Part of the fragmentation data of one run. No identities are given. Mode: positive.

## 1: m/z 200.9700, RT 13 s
strong (>30%): 190.9887
medium (5-30%): 84.9598 116.9884 134.9989 153.0095 162.9939 172.9781 191.9896 200.9730
weak (<5%): 98.9778 102.9704 135.9995 144.9832 154.0102 154.9673 163.9946 173.9789 182.9620

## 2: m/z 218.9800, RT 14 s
strong (>30%): 218.9839
medium (5-30%): 84.9599 190.9888 200.9730
weak (<5%): 84.0809 102.9702 116.9885 130.0863 134.9989 144.9832 153.0093 162.9939 172.9782 182.9615 190.9532 191.9898 201.9739

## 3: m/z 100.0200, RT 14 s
strong (>30%): 58.9983 77.0086 82.0139
medium (5-30%): 56.0500 95.0189
weak (<5%): 55.0548 56.9653 58.9538 59.9990 78.0093 83.0144

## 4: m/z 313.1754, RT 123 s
strong (>30%): 248.9007 313.1794
medium (5-30%): 70.0652 84.9597 192.9111
weak (<5%): 54.0428 58.9093 176.8431 205.0514

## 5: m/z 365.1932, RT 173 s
strong (>30%): 365.1944
medium (5-30%): 235.0880
weak (<5%): 61.0823 73.9990 81.1051 84.0810 138.0552

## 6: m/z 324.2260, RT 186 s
strong (>30%): 84.0810 137.1073 195.1133 324.2260
medium (5-30%): 102.9973 134.9244 278.1700 292.1782

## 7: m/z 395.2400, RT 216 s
strong (>30%): 395.2411
weak (<5%): 72.0811 145.1025 154.0973 190.1703 342.0583 377.2840

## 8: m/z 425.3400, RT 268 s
strong (>30%): 425.3375
medium (5-30%): 90.9766 93.0701 95.0855 99.0812 107.0858 109.1013 147.1157 163.1470 187.1503 366.1474

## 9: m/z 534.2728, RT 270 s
strong (>30%): 429.2299 447.2412 465.2533
medium (5-30%): 144.1018 362.2342 411.2214 412.2835 466.2581 511.2565
weak (<5%): 132.0287 144.9927 153.9345 220.1441 224.9087 241.1817 459.1331 484.7125

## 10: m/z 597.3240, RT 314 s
strong (>30%): 180.1024 228.1016 341.1870
medium (5-30%): 213.8867 305.1850 369.1804 488.7495
weak (<5%): 53.0175

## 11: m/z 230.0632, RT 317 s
strong (>30%): 230.0639
medium (5-30%): 159.1178
weak (<5%): 64.8988

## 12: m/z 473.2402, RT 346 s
strong (>30%): 80.9481
medium (5-30%): 413.2366 414.2399 431.2454 437.2634 449.2568 473.2414
weak (<5%): 82.9450 95.0858 107.0856 121.1011 173.1322 177.1629 189.1636 395.2267 409.3097 432.2496 450.2617

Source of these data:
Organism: Rattus norvegicus
Mass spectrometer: Q Exactive
Preparation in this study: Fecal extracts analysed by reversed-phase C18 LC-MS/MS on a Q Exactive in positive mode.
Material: feces
Treatment: prebiotic diet
Title: ONR Primary - Rat - fecal
Tags: ONR, Stool, metabolomics, sleep, GNPS
